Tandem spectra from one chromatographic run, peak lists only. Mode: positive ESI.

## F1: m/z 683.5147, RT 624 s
#m/z Intensität
111.0829 9
189.1313 8
233.0813 15
234.1498 11
244.1339 13
251.0922 25
262.1439 17
270.1116 9
280.1562 13
286.8586 8
290.0761 9
290.1395 28
306.1356 23
308.1490 100
309.1515 21
310.1644 12
362.1933 8
364.2126 16
382.2225 10
452.3340 9
495.2607 8
514.3079 9
516.3333 11
519.3688 24
520.3627 11
574.3398 11
626.4288 10
628.4584 13

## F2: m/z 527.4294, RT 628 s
#m/z Intensität
121.0957 10
126.9753 8
127.0738 9
143.0152 10
159.1226 9
162.1687 9
230.1298 9
247.2047 7
257.1064 5
271.1159 7
280.2315 6
283.2879 10
345.2036 8
401.2399 6
413.2823 6
417.3618 6
425.7817 10
439.3294 6
443.1751 7
448.9984 8
471.2204 6
483.3982 6
491.1556 6
506.1365 5
524.3287 8
524.8615 8
525.2825 6
527.4257 100

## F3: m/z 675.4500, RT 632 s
#m/z Intensität
108.0931 35
117.0885 32
129.0536 38
167.1454 32
177.1207 44
186.2154 33
197.1094 31
215.1384 37
235.1581 32
242.2886 30
285.2428 32
313.2792 100
345.1801 49
351.2469 41
363.1895 86
364.2570 48
365.2578 38
375.2946 36
399.2086 39
400.2737 32
419.2500 51
441.1947 30
475.3210 45
531.3676 30
618.5013 35
633.4413 32
653.0729 31
673.5269 53

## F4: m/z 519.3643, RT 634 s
#m/z Intensität
135.1210 12
137.0666 11
137.0968 11
153.1321 12
161.1124 10
175.1464 10
175.8891 13
189.1673 16
190.8991 10
191.1051 12
204.1026 9
225.1864 12
239.9117 10
240.1642 11
249.2155 9
250.1484 9
349.2319 11
407.2408 51
408.2558 26
427.0177 10
440.8352 12
456.4173 9
461.3483 8
510.8840 10
516.3628 9
517.3483 13
517.4530 12
519.3658 100

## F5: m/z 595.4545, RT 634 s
#m/z Intensität
123.1166 10
129.1009 10
155.8797 10
183.9139 14
190.1281 11
220.1329 9
237.1394 9
262.1085 20
264.1247 19
285.2958 13
305.1195 10
310.3144 19
311.3174 9
313.2080 21
327.3367 39
327.8979 12
328.3408 13
339.3419 10
340.9036 11
380.4644 10
434.3732 10
457.2713 13
463.2545 11
509.7390 9
518.3452 10
593.1962 11
593.6266 10
595.4547 100

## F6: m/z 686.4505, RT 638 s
#m/z Intensität
117.0999 18
134.0923 20
175.1753 25
186.1256 21
200.1270 24
200.1488 24
205.1033 23
215.1462 28
258.1611 41
270.0958 19
295.8675 19
309.1302 20
315.2932 21
316.1967 25
345.2148 21
361.3093 19
365.1976 19
366.2152 20
423.7662 24
425.3472 21
494.3461 25
512.3545 22
519.2977 22
617.5156 26
645.3580 19
684.4973 48
684.5378 19
686.4581 100

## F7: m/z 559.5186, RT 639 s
#m/z Intensität
143.0819 13
170.1525 17
185.0802 17
204.9895 11
226.9595 12
258.2424 10
269.1035 11
287.1083 10
331.2141 10
377.3416 11
389.0776 12
402.2361 14
412.4384 9
431.2795 15
449.2935 10
457.2733 15
473.1947 12
489.3996 11
514.3403 12
515.3063 13
515.4138 12
516.3213 11
517.3381 9
520.7936 11
555.4240 12
557.4382 11
557.4797 14
559.5216 100

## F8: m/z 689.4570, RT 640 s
#m/z Intensität
115.0526 11
136.0816 12
153.0509 13
242.2945 12
257.2468 15
281.1309 20
285.2723 11
289.2242 12
295.2422 13
306.2082 12
309.1382 21
323.2101 13
402.1725 13
407.1877 12
458.0324 12
490.3061 16
517.2922 13
524.0880 12
531.4586 15
577.3416 19
646.3535 12
651.6049 12
686.1292 12
686.4453 26
686.8063 12
687.4575 22
687.7913 12
689.4594 100

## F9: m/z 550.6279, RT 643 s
#m/z Intensität
87.0464 10
124.0867 16
155.1359 12
183.1786 12
193.1218 12
197.1230 12
233.2281 9
234.1762 10
237.1637 10
264.2666 10
265.2758 9
310.3079 11
362.0312 11
369.2126 13
370.2394 9
419.3867 10
434.2527 9
451.2294 11
477.2984 13
497.2715 9
502.6855 15
513.9030 12
524.0922 13
530.3452 10
547.3929 21
548.4184 24
548.6097 10
550.6227 100

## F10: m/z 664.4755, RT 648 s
#m/z Intensität
130.0985 20
232.1481 23
232.8483 17
262.1396 19
278.1408 23
281.1534 21
287.1716 22
289.1219 21
311.3376 20
334.1998 20
336.2245 21
383.1395 21
439.2576 20
439.2868 17
440.2299 22
441.2263 31
493.3141 19
507.3436 20
508.3605 24
549.3539 17
551.4476 18
552.3528 44
552.4704 19
553.3543 20
586.4308 17
662.4592 50
662.5201 21
664.4745 100

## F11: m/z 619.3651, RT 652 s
#m/z Intensität
81.0701 19
132.1034 14
153.0919 11
155.0634 13
173.0551 19
210.0656 10
218.0192 13
253.1491 20
293.2017 10
304.9964 11
332.1139 12
355.7108 10
375.2922 11
381.2927 14
405.3178 11
412.3193 18
419.0388 16
433.4723 13
442.5374 12
508.3191 12
545.4504 16
559.5241 25
573.3687 13
576.3450 10
617.4338 20
617.4901 22
617.5998 12
619.3665 100

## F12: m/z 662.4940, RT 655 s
#m/z Intensität
81.0739 14
117.0846 13
175.1354 15
190.9068 18
199.1091 14
231.1226 13
288.1267 15
306.1404 17
306.2065 18
327.2170 13
372.2533 27
390.2578 13
423.2075 21
426.8399 13
438.2474 15
475.3972 13
476.2948 13
478.2881 13
496.2857 15
510.3571 14
531.8009 15
549.3818 13
550.3635 30
551.3477 17
552.3495 53
553.3483 27
608.5530 17
662.4985 100

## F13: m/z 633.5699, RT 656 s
#m/z Intensität
201.1721 8
255.1797 7
255.2972 7
286.8268 5
290.7898 5
306.2594 6
315.2272 6
389.4009 6
409.2688 9
411.2686 6
470.1060 7
503.8870 5
510.6649 6
513.0950 6
521.4203 30
523.4254 9
541.6217 6
549.4034 6
560.8092 6
561.5580 6
574.1738 6
576.5582 6
585.5175 6
590.1467 5
631.4295 6
631.5342 15
631.7042 5
633.5726 100

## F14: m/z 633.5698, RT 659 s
#m/z Intensität
111.1008 4
151.1053 7
169.0835 8
179.1161 4
179.1826 5
215.2164 5
223.1063 5
239.1064 4
239.1756 5
241.1242 12
242.1084 4
243.1303 5
269.1974 4
270.1997 5
277.2747 5
297.2048 4
345.1304 5
402.7257 4
411.2851 6
521.4189 29
522.4312 14
523.4360 16
524.4429 5
532.0590 5
577.4959 7
578.5120 5
580.5029 5
633.5709 100

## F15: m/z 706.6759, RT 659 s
#m/z Intensität
121.1262 20
145.1127 12
307.2133 13
313.0249 12
313.3406 19
336.4072 14
339.3646 19
340.3646 20
341.3698 14
351.3147 15
352.2111 16
364.3388 19
381.3650 12
435.3082 13
590.5281 17
594.5243 25
595.5276 13
607.5184 16
621.5595 14
634.5681 12
657.9008 13
663.5527 14
702.6522 31
703.6562 32
704.5945 15
704.8161 12
705.1219 14
706.6686 100

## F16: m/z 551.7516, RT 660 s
#m/z Intensität
87.0661 10
133.0161 7
189.1341 7
191.1105 10
205.1561 8
207.1799 8
212.2469 6
235.1008 9
243.1706 9
263.2614 8
273.2803 13
301.2664 8
307.2551 13
313.2482 100
313.3661 8
313.7404 6
314.2465 17
315.2659 7
352.0156 7
391.3883 6
408.8650 7
468.7491 7
487.5673 8
489.4919 10
535.4900 9
543.1725 8
549.5295 7
551.7445 36

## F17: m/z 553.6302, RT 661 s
#m/z Intensität
87.0834 4
121.1550 5
176.1978 4
218.2562 4
220.1254 6
221.2093 6
263.3177 13
297.3011 4
312.2975 5
312.8650 5
313.3174 100
313.3549 10
313.7448 5
313.8646 4
314.1817 5
314.3215 21
335.1039 4
369.3950 5
471.1711 5
499.5482 4
517.2468 5
531.0939 5
550.5549 4
550.8700 39
550.9208 4
551.6606 5
551.8708 14
553.6284 46

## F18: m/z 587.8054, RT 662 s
#m/z Intensität
109.0747 4
109.1474 3
115.1221 3
117.1490 4
186.2043 5
215.1425 3
219.2683 3
253.2516 4
291.3495 4
312.9748 4
359.6930 4
368.3343 3
383.3821 3
447.4733 3
451.9215 4
479.4864 4
505.5399 3
519.4933 3
531.6727 3
533.5356 3
535.5675 4
538.8117 3
578.6884 4
584.7209 3
585.6664 4
585.7695 3
587.8062 100

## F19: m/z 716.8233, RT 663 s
#m/z Intensität
107.1377 11
130.1603 10
155.0974 9
166.1711 10
177.1337 9
184.1697 9
186.2369 9
207.2260 15
252.7172 8
263.3166 10
287.2980 9
311.2957 11
322.3441 10
335.3655 30
336.3603 9
339.3840 10
391.4473 16
419.4930 9
463.5599 9
464.5107 9
522.4340 11
531.2601 9
553.6548 10
577.7721 100
578.7728 20
669.7169 9
713.2800 9
716.8207 61

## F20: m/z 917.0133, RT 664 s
#m/z Intensität
124.1455 9
158.0651 8
164.0864 7
175.2095 8
277.2728 8
287.2839 9
287.3277 10
364.3756 7
378.3548 12
383.4493 8
387.4486 9
435.5201 9
475.5142 7
553.6367 21
554.6378 7
609.3298 8
661.6614 8
723.8188 8
746.8323 16
751.8696 10
760.9210 7
782.9070 20
833.0234 13
860.9722 14
912.9690 8
914.9929 15
915.0564 9
917.0123 100

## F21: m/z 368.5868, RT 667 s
#m/z Intensität
121.1489 69
133.9694 100
155.1422 40
159.1851 69
179.2174 91
184.9692 57
196.1974 64
198.1574 48
200.0427 55
210.1877 55
213.1440 64
214.7523 69
248.2305 49
271.2548 55
286.2110 40
315.3294 85
325.0273 45
325.2928 32
325.3250 44
349.6512 53
350.9648 55
354.3027 63
364.7605 40
366.2772 37

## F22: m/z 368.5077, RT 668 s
#m/z Intensität
85.1208 41
123.1375 44
135.1488 33
184.2140 32
209.1896 41
228.1860 27
258.2459 36
305.3336 27
323.3145 17
324.3341 19
324.3991 100
366.4304 51

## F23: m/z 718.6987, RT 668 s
#m/z Intensität
81.0922 17
95.1175 15
121.1316 13
167.0412 15
200.1739 19
203.1779 13
221.1212 13
222.2045 14
247.1477 23
263.1475 14
265.3086 16
285.3428 14
322.2751 14
335.2948 20
381.3876 15
413.1447 18
421.2987 15
492.3901 14
548.5325 16
577.6514 100
578.0005 20
578.6488 55
579.6439 21
585.4038 17
657.7380 13
715.6855 27
716.0026 16
716.6736 33

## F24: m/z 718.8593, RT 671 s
#m/z Intensität
87.0842 14
121.0182 16
153.2025 20
157.1928 13
172.1871 16
200.2067 16
211.1902 16
220.2070 15
229.2346 18
265.2512 13
320.3288 15
336.3164 16
357.0943 14
368.9360 16
381.0927 17
455.1128 13
476.5595 15
513.1265 14
577.7726 100
578.7768 42
578.8356 15
578.8738 13
635.7354 14
647.7307 13
670.6992 20
671.7604 14
715.9528 17
718.8599 15

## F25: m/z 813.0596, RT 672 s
#m/z Intensität
135.1768 13
147.0465 14
184.1571 100
319.3771 11
352.3288 11
602.8925 13
603.7961 11
604.8891 11
614.8950 22
615.9073 18
616.8793 17
627.8129 15
628.8185 17
632.9193 29
633.9145 11
634.8873 21
746.8422 20
749.8578 10
750.8602 12
756.8855 40
757.9046 12
795.0403 53
796.0396 28
798.0428 11
808.9550 13
810.0152 18
810.9607 19
811.0422 12

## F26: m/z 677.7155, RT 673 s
#m/z Intensität
99.0907 15
115.1318 16
137.1163 12
153.1588 12
248.2796 11
295.2890 10
297.2328 14
301.2881 14
302.3520 13
343.2813 11
359.3800 13
375.1926 11
458.5099 15
473.4976 14
475.5332 12
505.5521 14
547.6360 11
551.5673 11
566.6014 14
594.7896 14
608.6752 13
617.7310 11
631.6187 11
640.7157 16
641.8234 12
646.1525 11
675.8197 20
677.7155 100

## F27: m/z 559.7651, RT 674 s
#m/z Intensität
149.1590 9
156.1177 13
209.2068 10
222.1555 14
283.0323 18
295.3116 14
309.7279 12
333.3546 9
334.3101 10
341.2897 10
359.2352 12
363.4493 12
364.7050 10
409.7668 12
414.4044 9
437.3721 10
463.1260 10
469.7518 11
485.5162 10
501.2825 13
515.5363 9
516.5551 9
516.5956 10
534.2233 9
538.7318 13
541.3609 11
557.6846 10
559.7632 100

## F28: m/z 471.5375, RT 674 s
#m/z Intensität
123.0961 19
139.1135 17
199.2316 16
222.2652 16
233.2375 12
275.3251 14
287.3570 14
308.0471 15
343.9579 20
347.2254 15
354.9520 10
363.4152 14
365.8336 9
383.4350 12
388.9952 12
407.4117 23
413.2072 8
425.4703 15
427.4658 16
469.4976 14
469.5322 11
471.5393 100

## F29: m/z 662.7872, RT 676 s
#m/z Intensität
153.1579 12
157.1925 14
209.2180 10
214.1705 12
254.2536 10
261.2377 10
277.3111 12
308.3259 11
326.9597 10
335.3611 12
337.3111 10
420.4824 23
421.4886 10
424.4532 13
438.4384 12
445.1986 10
458.5030 12
459.4359 10
473.5684 10
477.5371 10
550.6155 34
551.6182 10
567.6570 12
568.6286 13
599.5428 12
645.9669 10
659.7289 10
662.7900 100

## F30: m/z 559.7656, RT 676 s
#m/z Intensität
87.0840 10
91.0239 13
109.1147 10
120.0140 16
133.1494 15
187.1342 13
234.1460 10
284.9484 12
342.9478 11
393.2887 10
399.4202 14
419.6782 11
431.3216 10
449.4820 10
457.4728 12
483.5504 13
495.1088 11
503.5503 12
515.5475 17
516.5477 12
517.6528 11
536.6103 11
556.7126 10
557.4875 12
557.6796 22
557.7312 13
557.7714 11
559.7654 100

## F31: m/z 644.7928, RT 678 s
#m/z Intensität
93.1108 12
139.1438 15
163.1481 12
167.1418 14
183.1571 13
185.1629 14
187.1748 14
193.1344 15
209.1683 16
211.1567 79
213.1709 100
214.1741 21
215.1811 19
229.1668 21
231.1848 12
245.2451 18
278.2286 17
286.2669 13
291.7477 14
343.3693 15
423.3873 15
447.5316 13
475.5056 15
535.5612 28
536.5500 15
640.7060 18
641.6829 22
642.7529 16

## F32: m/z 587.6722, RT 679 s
#m/z Intensität
90.9957 7
99.0993 7
107.0707 8
124.1112 7
158.1528 9
195.1413 9
211.0985 10
227.0742 9
233.2146 9
235.2196 8
282.3526 7
308.3676 8
384.3789 8
435.1297 8
459.4381 9
466.4575 9
471.4515 10
512.5201 7
529.5350 7
551.3705 8
577.0781 8
584.0286 11
584.3938 8
584.5773 8
585.3650 8
585.5815 8
585.6542 8
587.6743 100

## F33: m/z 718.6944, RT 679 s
#m/z Intensität
98.0905 13
149.1735 15
184.1111 16
193.1220 11
213.1229 12
216.9677 14
223.1400 15
233.2237 20
234.2297 11
272.1213 12
282.3292 12
302.1606 12
321.2560 15
364.9939 11
392.3642 13
416.6966 13
450.4106 11
453.4028 13
577.6417 100
578.6526 38
589.6537 13
608.5303 11
647.5695 11
650.6112 17
714.9524 14
715.1454 12
715.6763 23
716.6677 18

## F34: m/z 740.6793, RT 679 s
#m/z Intensität
86.1171 24
87.0624 21
120.9918 21
164.0446 66
184.1133 70
186.1168 28
288.1852 41
306.1974 29
307.1998 25
308.2156 100
309.2130 41
416.4044 21
418.4312 25
423.3563 35
452.3747 21
476.4721 21
599.6247 66
603.5461 22
603.6687 52
630.5241 27
632.5544 44
684.6851 34
697.6315 49
698.6194 21
736.6096 34
737.6409 47
737.7368 36
740.6687 26

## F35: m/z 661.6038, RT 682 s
#m/z Intensität
162.1624 12
209.1782 10
211.2478 12
225.1212 12
229.2413 10
249.2463 9
280.2308 9
284.3526 9
294.2360 13
295.2523 11
296.2550 9
297.2707 12
315.3385 9
359.2194 9
389.1753 10
419.3001 10
437.0666 9
477.4221 20
478.4207 9
489.5160 12
505.5146 10
518.5285 10
523.0791 14
549.4641 18
552.4651 9
591.5789 13
591.6148 10
661.6050 100

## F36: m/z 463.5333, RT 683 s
#m/z Intensität
109.1473 9
111.0898 10
178.1432 9
203.2296 8
208.1657 9
239.1905 27
240.1920 8
251.1929 100
252.1967 23
253.1375 9
253.2017 9
259.1708 9
266.2281 9
280.2242 9
305.2813 12
321.3023 9
345.3509 8
345.3879 8
350.3524 52
351.3647 46
352.3579 31
363.3587 8
415.4506 8
419.4235 9
461.3020 10
461.3959 8
461.4600 9
463.5309 22

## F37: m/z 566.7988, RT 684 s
#m/z Intensität
82.1028 91
91.0159 60
108.1277 64
132.1389 83
135.1730 69
160.0337 100
193.2035 63
202.0127 83
211.1655 94
252.2557 69
267.2640 71
296.3219 69
303.0958 56
308.3592 79
329.3893 64
335.3738 74
389.4320 65
399.1758 69
400.3604 55
401.3517 65
554.9499 97

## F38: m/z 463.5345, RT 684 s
#m/z Intensität
89.9756 6
91.0216 8
120.8819 5
220.2439 7
223.2401 8
237.1788 6
238.1689 5
239.1860 27
240.1983 6
250.8148 6
251.1936 100
252.1995 33
253.2059 7
253.9355 6
255.8846 5
292.2631 5
293.2667 6
294.2625 12
305.2876 9
334.3216 6
347.3641 6
350.3499 44
351.3614 46
352.3654 16
353.3703 11
363.4319 7
446.5190 6
463.5322 20

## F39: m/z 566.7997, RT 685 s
#m/z Intensität
82.0992 85
88.1108 66
112.1022 72
121.8939 57
135.1754 76
149.0464 62
159.0393 91
187.1225 66
194.1333 74
211.1512 70
213.1697 65
263.7039 62
267.2707 72
289.2728 64
289.3337 80
322.3761 58
452.5134 64
475.5022 74
497.3210 66
517.5599 65
518.7774 66
530.7423 100
563.5717 61
563.6379 76
563.6764 86
563.8710 68
564.6478 61
564.6938 81

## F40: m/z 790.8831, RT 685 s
#m/z Intensität
121.0306 12
124.1477 16
125.0576 12
125.1243 16
159.0313 12
163.9511 13
164.0820 45
184.1549 100
185.1589 24
252.2685 13
254.1954 13
260.2027 14
444.4417 12
603.7897 15
604.7945 19
604.8876 12
625.9009 15
649.8004 30
650.8051 37
651.8203 24
652.8362 15
654.8425 15
675.8434 13
747.8185 32
748.8214 21
787.9756 13
788.8703 30
790.8806 33

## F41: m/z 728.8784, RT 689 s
#m/z Intensität
81.1079 35
88.0922 40
95.1283 33
109.9758 31
121.1522 31
125.1134 30
157.1944 33
175.2206 39
184.1549 46
188.1795 29
205.2019 31
250.2501 45
251.2625 41
252.2079 32
269.2234 33
269.3130 33
280.2780 30
294.2929 32
390.4461 94
391.4531 58
588.7961 46
681.7841 30
682.7870 40
685.7317 86
685.8520 31
686.7288 100
725.8486 56
726.8572 41

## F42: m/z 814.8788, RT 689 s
#m/z Intensität
81.1061 30
82.0759 27
88.0922 26
121.0176 32
147.0469 36
184.1543 100
185.1588 48
208.0886 43
308.2878 27
573.7302 29
614.8904 49
630.8286 28
632.9062 64
633.9105 39
640.0456 32
651.8195 32
652.8149 45
655.8553 27
697.7820 38
729.3002 27
756.8895 74
757.8885 82
758.3972 30
795.0410 43
796.0457 30
810.9581 29
812.8675 48
814.8821 73

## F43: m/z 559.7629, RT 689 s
#m/z Intensität
96.9657 10
135.0646 10
175.2101 8
185.1252 10
206.9916 10
216.1939 8
217.0133 6
287.8614 6
316.2125 6
331.1315 8
340.0037 8
351.7734 8
375.4087 6
419.9864 8
449.4981 10
450.4893 7
463.5133 6
476.3747 6
480.1184 10
499.2611 8
537.1152 7
549.2560 9
554.5762 7
557.4581 7
557.5228 6
557.6192 15
557.6832 7
559.7619 100

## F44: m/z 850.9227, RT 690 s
#m/z Intensität
108.1335 15
130.1529 25
137.1608 15
147.0434 19
294.3355 14
309.2874 22
311.3047 18
334.3124 15
379.7373 16
408.4032 15
519.5905 13
599.7648 23
723.8049 32
724.8096 31
743.1660 13
782.9058 100
783.9084 64
793.9638 13
815.3900 13
846.9994 19
847.0611 18
847.9089 35
847.9431 16
848.0302 35
848.9340 17
849.0286 24
849.1734 15
850.9223 17

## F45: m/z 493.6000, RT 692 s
#m/z Intensität
155.1485 8
174.9510 7
175.0194 12
184.8275 9
223.2307 17
231.2017 7
269.2514 35
270.2484 8
274.9920 11
281.0122 9
289.7008 9
307.2727 9
381.4231 100
382.4298 41
383.4216 9
384.0614 8
426.9840 8
427.9830 10
435.4355 8
453.3401 8
456.2021 8
463.4886 7
473.4077 7
473.4812 8
490.5705 10
491.5205 8
491.6721 10
493.5987 88

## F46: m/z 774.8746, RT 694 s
#m/z Intensität
77.0742 16
121.1553 17
138.1680 14
159.1509 16
164.0819 17
185.1976 13
310.3607 14
330.3543 17
341.3473 17
385.4399 76
386.4492 19
387.4518 34
389.4702 16
450.5028 14
477.5269 20
512.5732 14
513.6261 19
534.6661 15
630.8208 18
633.8013 15
635.8162 31
648.7189 14
729.8014 18
731.8162 15
761.9422 15
772.8601 100
772.9749 14
774.8686 34

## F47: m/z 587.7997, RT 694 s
#m/z Intensität
101.0978 16
117.1373 11
133.1477 9
188.2432 9
198.9426 10
243.0644 12
259.2361 11
289.0676 9
295.2049 12
345.8658 10
359.3695 10
371.3825 10
382.7291 11
383.3672 11
451.1783 10
455.2629 12
473.1426 9
476.7477 11
485.3691 11
507.2268 10
521.1942 11
535.2042 11
545.2553 9
557.1304 13
585.4855 10
585.6677 10
585.7435 15
587.7977 100

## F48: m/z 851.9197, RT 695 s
#m/z Intensität
124.1422 14
131.0886 12
135.1766 12
147.0446 24
203.2156 14
228.0347 12
299.2806 13
308.2800 13
355.2201 18
357.2282 16
371.2607 44
372.4370 13
381.3999 11
397.1731 14
431.2665 19
497.5031 12
599.7532 38
617.8414 11
658.7862 12
723.8004 21
724.8094 13
782.9036 100
783.9086 87
788.8583 13
789.9323 16
793.9497 13
848.9592 22
849.9320 24

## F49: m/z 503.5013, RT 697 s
#m/z Intensität
123.1519 13
139.0976 18
168.1568 17
222.9743 13
227.0453 9
248.9023 12
265.2865 11
278.2490 11
282.0995 14
301.3036 13
312.3855 21
344.4072 13
399.2488 11
399.3998 12
400.2903 10
401.4209 11
442.4959 12
447.4407 10
452.2819 14
457.4744 44
458.4617 19
500.5392 14
500.5952 9
501.5032 11
501.5473 15
501.5623 14
501.5924 9
503.4971 100

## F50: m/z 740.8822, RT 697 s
#m/z Intensität
79.0859 21
109.1446 17
164.0808 48
184.1525 40
185.1547 26
186.1607 29
216.2273 31
232.9977 21
235.2274 17
242.1729 18
251.2384 19
306.2651 28
307.2620 22
308.2818 71
391.4514 72
486.5646 20
531.0732 19
572.7068 17
575.6744 100
575.7452 22
580.7572 17
603.7881 86
616.8239 27
632.6876 21
633.6782 23
697.7709 40
736.8026 18
740.8812 64

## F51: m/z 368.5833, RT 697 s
#m/z Intensität
144.0248 57
163.0701 63
185.8069 100
227.9807 99
250.0513 50
265.0790 85
273.9439 81
283.2692 47
284.1968 78
351.8186 75
359.4412 60

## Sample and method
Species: Mus musculus
MS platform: maXis
Study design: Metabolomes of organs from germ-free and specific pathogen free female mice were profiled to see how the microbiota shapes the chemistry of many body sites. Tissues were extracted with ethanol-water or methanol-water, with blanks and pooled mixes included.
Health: healthy
Method: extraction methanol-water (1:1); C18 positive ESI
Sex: female
Genotype: germ free
Extract: methanol-water (1:1)
Project: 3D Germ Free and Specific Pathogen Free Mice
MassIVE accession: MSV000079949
